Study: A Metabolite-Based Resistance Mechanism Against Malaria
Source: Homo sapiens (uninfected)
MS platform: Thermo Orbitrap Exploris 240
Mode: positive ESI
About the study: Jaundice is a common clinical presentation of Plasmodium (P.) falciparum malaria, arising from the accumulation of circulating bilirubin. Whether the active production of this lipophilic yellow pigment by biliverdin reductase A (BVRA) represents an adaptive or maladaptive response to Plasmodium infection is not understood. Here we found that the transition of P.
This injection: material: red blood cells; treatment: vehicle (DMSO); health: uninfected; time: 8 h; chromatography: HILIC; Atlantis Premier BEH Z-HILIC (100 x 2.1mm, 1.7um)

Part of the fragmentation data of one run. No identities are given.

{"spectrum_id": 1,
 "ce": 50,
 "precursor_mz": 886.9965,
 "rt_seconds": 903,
 "peak_mz": [430.524],
 "intensity": [999]}

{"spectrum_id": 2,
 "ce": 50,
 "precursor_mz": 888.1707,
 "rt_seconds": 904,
 "peak_mz": [110.071, 129.102, 120.081, 670.191],
 "intensity": [999, 506, 470, 318]}

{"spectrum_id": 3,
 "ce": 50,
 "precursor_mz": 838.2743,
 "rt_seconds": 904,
 "peak_mz": [110.071, 129.102, 609.743, 89.972, 339.710],
 "intensity": [999, 589, 395, 389, 359]}

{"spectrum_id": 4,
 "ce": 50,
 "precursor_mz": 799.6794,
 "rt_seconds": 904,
 "peak_mz": [798.637, 2298.723, 973.510, 1237.542, 1336.628],
 "intensity": [999, 767, 699, 660, 622]}

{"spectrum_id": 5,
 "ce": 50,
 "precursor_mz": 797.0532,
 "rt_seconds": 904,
 "peak_mz": [767.438, 654.355, 553.316, 772.425, 768.453, 656.367, 524.242, 655.363, 772.926, 693.381, 467.187, 453.210, 693.884, 528.303],
 "intensity": [999, 961, 532, 480, 473, 393, 347, 341, 338, 334, 316, 274, 273, 267]}

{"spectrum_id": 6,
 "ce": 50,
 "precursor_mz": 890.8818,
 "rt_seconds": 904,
 "peak_mz": [654.357, 767.442, 768.446, 553.313, 820.497, 655.366, 772.432, 467.191, 441.191, 749.438, 538.226, 866.510, 637.340, 813.424],
 "intensity": [999, 946, 499, 459, 415, 413, 404, 363, 346, 300, 294, 284, 281, 275]}

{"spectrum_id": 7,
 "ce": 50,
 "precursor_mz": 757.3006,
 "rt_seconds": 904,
 "peak_mz": [553.310, 654.361, 655.376, 538.223, 637.326, 544.569],
 "intensity": [999, 924, 659, 596, 563, 495]}

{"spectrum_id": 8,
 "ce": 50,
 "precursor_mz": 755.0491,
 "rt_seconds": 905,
 "peak_mz": [241.677, 586.881, 489.803, 102.303],
 "intensity": [999, 932, 897, 854]}

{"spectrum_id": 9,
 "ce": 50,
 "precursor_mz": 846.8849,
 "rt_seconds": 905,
 "peak_mz": [631.892, 576.906],
 "intensity": [999, 909]}

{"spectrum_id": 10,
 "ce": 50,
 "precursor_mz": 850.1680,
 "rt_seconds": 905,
 "peak_mz": [500.574],
 "intensity": [999]}

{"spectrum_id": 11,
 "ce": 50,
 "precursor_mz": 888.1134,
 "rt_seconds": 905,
 "peak_mz": [110.071, 355.242, 522.245, 318.390],
 "intensity": [999, 400, 395, 380]}

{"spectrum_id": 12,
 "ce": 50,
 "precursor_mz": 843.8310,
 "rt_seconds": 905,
 "peak_mz": [767.449, 654.353, 780.126, 651.069, 818.530, 648.381, 645.910],
 "intensity": [999, 940, 690, 689, 689, 671, 651]}

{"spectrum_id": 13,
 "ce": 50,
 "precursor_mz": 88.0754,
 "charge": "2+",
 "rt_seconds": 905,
 "peak_mz": [88.076, 70.065, 43.018, 151.948, 99.434, 49.249, 159.840],
 "intensity": [999, 482, 188, 113, 107, 90, 86]}

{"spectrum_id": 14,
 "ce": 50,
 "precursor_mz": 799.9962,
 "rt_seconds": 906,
 "peak_mz": [654.358, 501.133],
 "intensity": [999, 697]}

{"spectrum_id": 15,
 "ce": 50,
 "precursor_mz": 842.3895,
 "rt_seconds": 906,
 "peak_mz": [435.213, 781.171],
 "intensity": [999, 882]}

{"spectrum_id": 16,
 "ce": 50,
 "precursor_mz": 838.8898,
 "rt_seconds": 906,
 "peak_mz": [110.071, 120.081, 102.522, 228.432, 250.126, 141.191],
 "intensity": [999, 715, 359, 355, 269, 268]}

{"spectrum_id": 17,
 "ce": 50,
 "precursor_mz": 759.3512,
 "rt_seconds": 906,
 "peak_mz": [600.786, 638.679, 713.368],
 "intensity": [999, 838, 815]}

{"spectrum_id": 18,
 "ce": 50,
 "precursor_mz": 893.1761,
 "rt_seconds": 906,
 "peak_mz": [654.361, 767.436, 768.454],
 "intensity": [999, 706, 699]}

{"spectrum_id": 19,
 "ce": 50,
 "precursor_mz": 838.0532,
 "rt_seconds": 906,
 "peak_mz": [791.875, 656.916, 815.416, 465.079, 541.526, 564.175, 594.061, 564.470, 420.330, 748.377, 404.843, 478.387, 579.860, 757.736],
 "intensity": [999, 909, 798, 796, 792, 784, 767, 751, 742, 739, 720, 714, 699, 699]}

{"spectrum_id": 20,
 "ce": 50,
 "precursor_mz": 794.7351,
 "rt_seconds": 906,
 "peak_mz": [680.232, 420.844, 483.992, 648.369, 423.865, 404.624, 403.156, 663.085, 728.140, 438.013, 472.258, 738.630, 562.479, 757.258],
 "intensity": [999, 982, 971, 937, 918, 853, 827, 816, 783, 756, 745, 729, 708, 706]}

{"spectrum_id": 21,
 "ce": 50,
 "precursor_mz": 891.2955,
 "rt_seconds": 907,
 "peak_mz": [654.353, 767.443, 655.363, 768.441, 553.315, 637.329, 820.478, 441.193, 749.442, 777.437, 467.187, 621.343, 829.463, 884.483],
 "intensity": [999, 765, 483, 421, 380, 331, 299, 279, 266, 264, 260, 256, 250, 245]}

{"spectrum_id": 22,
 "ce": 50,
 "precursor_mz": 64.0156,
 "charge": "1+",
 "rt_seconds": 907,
 "peak_mz": [50.178],
 "intensity": [999]}

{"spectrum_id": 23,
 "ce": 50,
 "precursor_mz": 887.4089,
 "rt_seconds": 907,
 "peak_mz": [110.071, 228.412, 235.107, 141.247, 118.423, 134.239],
 "intensity": [999, 253, 250, 244, 223, 208]}

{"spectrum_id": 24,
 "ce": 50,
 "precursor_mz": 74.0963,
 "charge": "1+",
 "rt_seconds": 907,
 "peak_mz": [74.096, 46.065],
 "intensity": [999, 101]}

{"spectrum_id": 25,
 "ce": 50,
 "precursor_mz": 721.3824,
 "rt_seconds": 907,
 "peak_mz": [654.359, 715.426, 655.635, 641.442],
 "intensity": [999, 886, 872, 747]}

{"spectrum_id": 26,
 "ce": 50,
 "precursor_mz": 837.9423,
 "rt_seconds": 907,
 "peak_mz": [110.072, 792.250, 557.327, 130.093],
 "intensity": [999, 528, 472, 462]}

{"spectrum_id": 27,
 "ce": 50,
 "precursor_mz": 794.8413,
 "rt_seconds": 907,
 "peak_mz": [150.619, 94.165, 285.086, 146.013, 172.420, 102.633, 150.635],
 "intensity": [999, 906, 903, 849, 841, 765, 739]}

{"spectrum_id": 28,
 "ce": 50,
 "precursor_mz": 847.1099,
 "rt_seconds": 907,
 "peak_mz": [587.315],
 "intensity": [999]}

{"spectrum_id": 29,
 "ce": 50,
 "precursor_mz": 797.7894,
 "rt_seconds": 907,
 "peak_mz": [767.448, 654.367, 772.429, 524.252, 685.131, 774.155, 467.184, 774.331, 400.932],
 "intensity": [999, 925, 749, 749, 683, 653, 616, 596, 552]}

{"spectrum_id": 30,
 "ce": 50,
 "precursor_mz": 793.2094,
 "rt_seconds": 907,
 "peak_mz": [228.425, 488.313, 547.844, 163.774, 151.367, 98.281, 159.481, 407.113],
 "intensity": [999, 768, 765, 721, 607, 604, 594, 560]}

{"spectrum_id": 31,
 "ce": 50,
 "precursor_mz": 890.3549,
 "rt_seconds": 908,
 "peak_mz": [654.358, 767.444, 553.310, 772.425, 749.436, 820.489, 866.503, 768.447, 524.250, 467.190, 636.846, 693.379, 554.304, 445.210],
 "intensity": [999, 928, 512, 481, 473, 467, 460, 457, 404, 381, 356, 350, 299, 273]}

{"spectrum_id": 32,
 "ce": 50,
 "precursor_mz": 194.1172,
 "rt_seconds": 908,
 "peak_mz": [135.044, 194.117, 107.049, 58.065, 166.970],
 "intensity": [999, 527, 303, 266, 166]}

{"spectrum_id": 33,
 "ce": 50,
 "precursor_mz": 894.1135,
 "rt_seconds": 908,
 "peak_mz": [767.446, 654.365],
 "intensity": [999, 945]}

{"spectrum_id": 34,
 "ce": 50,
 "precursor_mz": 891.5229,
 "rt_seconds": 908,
 "peak_mz": [654.362, 767.448, 553.312, 866.516, 538.220, 867.497, 772.425, 445.211, 627.318, 524.246],
 "intensity": [999, 987, 672, 582, 457, 447, 428, 368, 349, 311]}

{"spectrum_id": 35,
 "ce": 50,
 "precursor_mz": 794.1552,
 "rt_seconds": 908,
 "peak_mz": [110.072, 84.081, 174.133, 152.032],
 "intensity": [999, 966, 949, 915]}

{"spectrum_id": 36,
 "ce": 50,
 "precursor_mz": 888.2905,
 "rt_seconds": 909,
 "peak_mz": [110.071, 129.103, 834.762, 166.848, 431.304, 313.351, 288.818],
 "intensity": [999, 440, 340, 315, 314, 308, 295]}

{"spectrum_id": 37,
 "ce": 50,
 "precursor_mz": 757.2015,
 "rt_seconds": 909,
 "peak_mz": [654.359, 553.311, 538.222, 698.362, 637.318, 412.227],
 "intensity": [999, 368, 368, 319, 285, 268]}

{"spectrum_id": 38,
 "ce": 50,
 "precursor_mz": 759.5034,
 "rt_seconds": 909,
 "peak_mz": [759.705, 1057.411, 1974.934],
 "intensity": [999, 880, 751]}

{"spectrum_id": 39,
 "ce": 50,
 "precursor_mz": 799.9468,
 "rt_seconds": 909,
 "peak_mz": [654.363, 556.494, 464.147],
 "intensity": [999, 851, 778]}

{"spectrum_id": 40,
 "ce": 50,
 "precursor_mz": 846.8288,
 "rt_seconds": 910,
 "peak_mz": [841.233],
 "intensity": [999]}

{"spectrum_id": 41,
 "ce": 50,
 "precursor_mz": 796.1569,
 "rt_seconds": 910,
 "peak_mz": [447.972],
 "intensity": [999]}

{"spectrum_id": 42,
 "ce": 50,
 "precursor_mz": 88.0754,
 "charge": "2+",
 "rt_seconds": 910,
 "peak_mz": [88.076, 70.065, 43.018, 71.131, 69.499, 107.922, 84.190, 42.034, 52.871, 58.985, 50.839],
 "intensity": [999, 525, 223, 108, 104, 98, 98, 98, 95, 93, 93]}

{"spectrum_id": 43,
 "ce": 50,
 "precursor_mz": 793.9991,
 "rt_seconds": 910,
 "peak_mz": [110.071, 84.081, 228.414, 245.112],
 "intensity": [999, 579, 574, 430]}

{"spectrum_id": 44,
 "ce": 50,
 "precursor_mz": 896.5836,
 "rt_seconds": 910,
 "peak_mz": [767.456, 866.541, 677.351, 423.789],
 "intensity": [999, 892, 702, 625]}

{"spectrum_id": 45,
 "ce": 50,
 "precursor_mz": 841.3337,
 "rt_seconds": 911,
 "peak_mz": [767.437, 654.357, 553.311, 768.448, 820.485, 655.362, 467.188, 772.422, 749.447, 538.222, 772.925, 798.432, 656.367, 400.162],
 "intensity": [999, 935, 514, 486, 416, 372, 350, 332, 316, 279, 269, 257, 252, 239]}

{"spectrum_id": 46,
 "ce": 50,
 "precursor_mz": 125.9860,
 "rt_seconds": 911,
 "peak_mz": [84.960, 54.391, 53.519, 101.209, 86.328],
 "intensity": [999, 998, 853, 820, 766]}

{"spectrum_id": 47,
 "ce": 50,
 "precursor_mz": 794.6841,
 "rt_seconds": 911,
 "peak_mz": [110.071, 94.222, 478.862, 228.416, 340.538, 157.598, 96.575, 123.023],
 "intensity": [999, 935, 799, 761, 714, 705, 704, 583]}

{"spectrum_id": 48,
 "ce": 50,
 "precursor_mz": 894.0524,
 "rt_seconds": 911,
 "peak_mz": [654.358, 536.230, 607.335],
 "intensity": [999, 723, 717]}

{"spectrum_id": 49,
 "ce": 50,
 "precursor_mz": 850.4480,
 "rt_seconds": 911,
 "peak_mz": [850.444, 847.845, 421.296, 492.129],
 "intensity": [999, 600, 508, 466]}

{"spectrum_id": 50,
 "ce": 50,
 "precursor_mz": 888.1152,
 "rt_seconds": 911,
 "peak_mz": [110.072, 120.081, 129.103, 221.981, 136.074, 741.558, 289.704, 93.931],
 "intensity": [999, 646, 488, 343, 310, 304, 292, 275]}

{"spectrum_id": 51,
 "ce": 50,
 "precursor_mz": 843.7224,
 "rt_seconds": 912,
 "peak_mz": [654.367, 767.441, 839.892, 775.429],
 "intensity": [999, 968, 806, 566]}

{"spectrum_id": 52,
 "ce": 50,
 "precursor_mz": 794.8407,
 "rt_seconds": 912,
 "peak_mz": [228.427, 249.462, 256.716, 353.216, 148.533],
 "intensity": [999, 759, 755, 734, 670]}

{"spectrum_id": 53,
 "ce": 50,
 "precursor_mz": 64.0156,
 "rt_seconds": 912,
 "peak_mz": [49.098, 43.522, 53.807],
 "intensity": [999, 908, 903]}

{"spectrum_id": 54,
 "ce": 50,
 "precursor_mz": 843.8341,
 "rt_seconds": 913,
 "peak_mz": [767.447, 654.360, 749.436],
 "intensity": [999, 998, 726]}

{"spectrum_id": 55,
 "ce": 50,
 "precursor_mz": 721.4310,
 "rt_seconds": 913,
 "peak_mz": [680.818],
 "intensity": [999]}

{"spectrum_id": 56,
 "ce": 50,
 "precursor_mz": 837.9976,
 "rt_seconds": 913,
 "peak_mz": [110.072, 439.349, 811.602, 746.650, 237.126, 151.113],
 "intensity": [999, 614, 556, 542, 514, 450]}

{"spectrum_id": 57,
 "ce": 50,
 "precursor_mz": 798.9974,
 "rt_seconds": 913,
 "peak_mz": [654.362],
 "intensity": [999]}

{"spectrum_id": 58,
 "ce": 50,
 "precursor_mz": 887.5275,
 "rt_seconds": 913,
 "peak_mz": [478.060],
 "intensity": [999]}

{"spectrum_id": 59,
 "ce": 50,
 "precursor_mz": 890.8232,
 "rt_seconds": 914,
 "peak_mz": [654.356, 767.439, 553.309, 866.516, 655.362, 768.449, 820.490, 524.250, 795.416, 772.428, 750.424, 749.437, 445.208, 441.193],
 "intensity": [999, 907, 577, 394, 372, 357, 345, 329, 299, 286, 267, 266, 257, 242]}

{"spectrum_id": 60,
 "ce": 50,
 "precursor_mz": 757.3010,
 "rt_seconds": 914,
 "peak_mz": [654.358, 637.333, 524.252, 497.211, 553.322, 425.216, 700.393, 467.189],
 "intensity": [999, 408, 372, 358, 343, 337, 333, 323]}

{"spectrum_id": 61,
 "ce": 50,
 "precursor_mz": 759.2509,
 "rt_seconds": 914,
 "peak_mz": [759.456, 838.295, 1112.809],
 "intensity": [999, 740, 632]}

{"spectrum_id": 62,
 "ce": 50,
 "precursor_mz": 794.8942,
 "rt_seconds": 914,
 "peak_mz": [621.075],
 "intensity": [999]}

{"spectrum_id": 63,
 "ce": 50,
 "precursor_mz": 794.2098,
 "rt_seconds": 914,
 "peak_mz": [228.436, 94.453, 171.110, 385.259],
 "intensity": [999, 806, 783, 676]}

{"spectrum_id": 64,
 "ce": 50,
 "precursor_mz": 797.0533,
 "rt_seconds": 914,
 "peak_mz": [654.358, 767.435, 553.311, 467.188, 768.447, 772.415, 693.383, 655.353, 749.440, 538.225, 536.288, 750.431, 554.286, 708.355],
 "intensity": [999, 783, 509, 436, 396, 354, 323, 305, 294, 236, 220, 216, 205, 203]}

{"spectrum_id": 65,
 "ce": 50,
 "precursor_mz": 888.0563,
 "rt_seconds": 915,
 "peak_mz": [110.072, 129.102, 120.081, 97.007],
 "intensity": [999, 318, 298, 265]}

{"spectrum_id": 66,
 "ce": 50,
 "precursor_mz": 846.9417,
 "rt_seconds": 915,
 "peak_mz": [503.242],
 "intensity": [999]}

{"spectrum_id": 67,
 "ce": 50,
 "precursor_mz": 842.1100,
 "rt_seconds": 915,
 "peak_mz": [654.362, 524.246, 767.439, 837.454, 553.310, 820.502, 655.358, 637.341, 467.184, 400.165, 550.705],
 "intensity": [999, 779, 758, 605, 605, 563, 537, 503, 433, 380, 375]}

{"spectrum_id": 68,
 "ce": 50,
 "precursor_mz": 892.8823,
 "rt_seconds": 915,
 "peak_mz": [767.439, 654.355, 468.354, 772.416, 881.474],
 "intensity": [999, 734, 532, 490, 478]}

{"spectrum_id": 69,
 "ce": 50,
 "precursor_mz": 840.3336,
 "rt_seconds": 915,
 "peak_mz": [839.982, 5209.675, 1075.422],
 "intensity": [999, 584, 539]}

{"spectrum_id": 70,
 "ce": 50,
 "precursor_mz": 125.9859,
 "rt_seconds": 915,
 "peak_mz": [84.960, 108.044, 97.589, 111.421, 66.474, 74.462],
 "intensity": [999, 623, 436, 430, 411, 396]}

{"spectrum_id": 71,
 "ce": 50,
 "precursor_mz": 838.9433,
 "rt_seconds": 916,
 "peak_mz": [110.071, 129.102, 120.081, 161.652, 94.141],
 "intensity": [999, 395, 329, 212, 185]}

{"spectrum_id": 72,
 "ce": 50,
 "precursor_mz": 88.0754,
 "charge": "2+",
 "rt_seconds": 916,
 "peak_mz": [88.076, 70.065, 43.018, 71.132, 101.809, 79.956, 136.376, 66.327],
 "intensity": [999, 510, 200, 103, 101, 96, 91, 91]}

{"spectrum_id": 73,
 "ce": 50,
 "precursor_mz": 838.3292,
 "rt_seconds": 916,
 "peak_mz": [110.071, 120.081, 129.102, 271.031],
 "intensity": [999, 395, 365, 330]}

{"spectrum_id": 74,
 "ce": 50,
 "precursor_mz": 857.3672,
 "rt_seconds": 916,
 "peak_mz": [682.628, 679.222],
 "intensity": [999, 924]}

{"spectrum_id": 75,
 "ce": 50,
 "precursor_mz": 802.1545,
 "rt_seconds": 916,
 "peak_mz": [596.550],
 "intensity": [999]}

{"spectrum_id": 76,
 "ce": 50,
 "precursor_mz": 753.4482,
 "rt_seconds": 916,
 "peak_mz": [80.058, 94.465, 110.071, 384.631, 123.746, 81.345, 95.805, 92.104],
 "intensity": [999, 984, 834, 816, 785, 740, 726, 663]}

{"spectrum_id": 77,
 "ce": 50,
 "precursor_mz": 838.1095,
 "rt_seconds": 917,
 "peak_mz": [110.072, 792.835, 179.056, 278.778],
 "intensity": [999, 380, 322, 286]}

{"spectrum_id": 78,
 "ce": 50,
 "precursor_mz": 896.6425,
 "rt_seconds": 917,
 "peak_mz": [767.451, 485.425],
 "intensity": [999, 327]}

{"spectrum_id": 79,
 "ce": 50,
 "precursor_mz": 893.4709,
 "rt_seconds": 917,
 "peak_mz": [767.444, 654.358, 839.442, 799.900, 824.434],
 "intensity": [999, 699, 530, 484, 453]}

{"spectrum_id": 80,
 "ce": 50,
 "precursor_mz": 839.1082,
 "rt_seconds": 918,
 "peak_mz": [110.072, 120.081, 129.103, 605.706, 358.775],
 "intensity": [999, 544, 542, 328, 312]}

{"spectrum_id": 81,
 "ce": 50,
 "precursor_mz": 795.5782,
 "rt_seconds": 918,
 "peak_mz": [110.072, 84.081, 129.102, 406.757, 120.081, 158.931, 107.012, 500.233],
 "intensity": [999, 526, 477, 442, 435, 433, 422, 419]}

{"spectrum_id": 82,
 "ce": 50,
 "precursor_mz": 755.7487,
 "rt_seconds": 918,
 "peak_mz": [228.424, 94.210, 192.942, 572.981, 110.072, 94.202, 165.273],
 "intensity": [999, 627, 557, 535, 532, 531, 524]}

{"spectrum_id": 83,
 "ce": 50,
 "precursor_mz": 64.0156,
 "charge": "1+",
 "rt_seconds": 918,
 "peak_mz": [53.666, 47.441, 40.010],
 "intensity": [999, 935, 934]}

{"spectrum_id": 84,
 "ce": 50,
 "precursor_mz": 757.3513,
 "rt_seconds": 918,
 "peak_mz": [654.359, 538.221, 466.282, 700.141, 553.322],
 "intensity": [999, 583, 580, 570, 447]}

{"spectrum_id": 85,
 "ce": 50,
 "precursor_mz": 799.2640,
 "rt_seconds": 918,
 "peak_mz": [400.710, 673.041],
 "intensity": [999, 944]}

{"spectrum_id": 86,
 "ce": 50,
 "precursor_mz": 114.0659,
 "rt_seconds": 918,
 "peak_mz": [44.049, 114.066],
 "intensity": [999, 993]}

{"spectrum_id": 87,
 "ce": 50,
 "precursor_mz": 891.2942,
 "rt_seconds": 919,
 "peak_mz": [767.436, 654.355, 553.313, 768.444, 866.503, 772.929, 655.360, 820.487, 546.265, 821.478, 772.420, 425.220, 524.246, 867.519],
 "intensity": [999, 978, 627, 601, 493, 479, 466, 386, 377, 355, 316, 298, 291, 288]}

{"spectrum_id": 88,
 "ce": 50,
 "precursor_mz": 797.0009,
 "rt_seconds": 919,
 "peak_mz": [654.355, 767.442, 637.331, 467.187, 655.355, 772.427, 553.319, 538.225, 749.441, 693.386, 768.445, 484.286, 445.209, 610.297],
 "intensity": [999, 975, 554, 436, 402, 362, 358, 328, 283, 268, 264, 236, 233, 226]}

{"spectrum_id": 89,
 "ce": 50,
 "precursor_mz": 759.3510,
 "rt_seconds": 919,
 "peak_mz": [654.366, 505.416, 556.819],
 "intensity": [999, 728, 690]}

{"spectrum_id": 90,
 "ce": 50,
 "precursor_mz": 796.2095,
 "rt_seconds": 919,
 "peak_mz": [2575.098, 942.284, 973.929],
 "intensity": [999, 996, 967]}

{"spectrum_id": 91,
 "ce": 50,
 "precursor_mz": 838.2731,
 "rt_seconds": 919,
 "peak_mz": [110.071, 228.431, 129.101, 103.769, 106.761, 434.607, 94.208, 342.448],
 "intensity": [999, 434, 428, 314, 299, 285, 277, 271]}
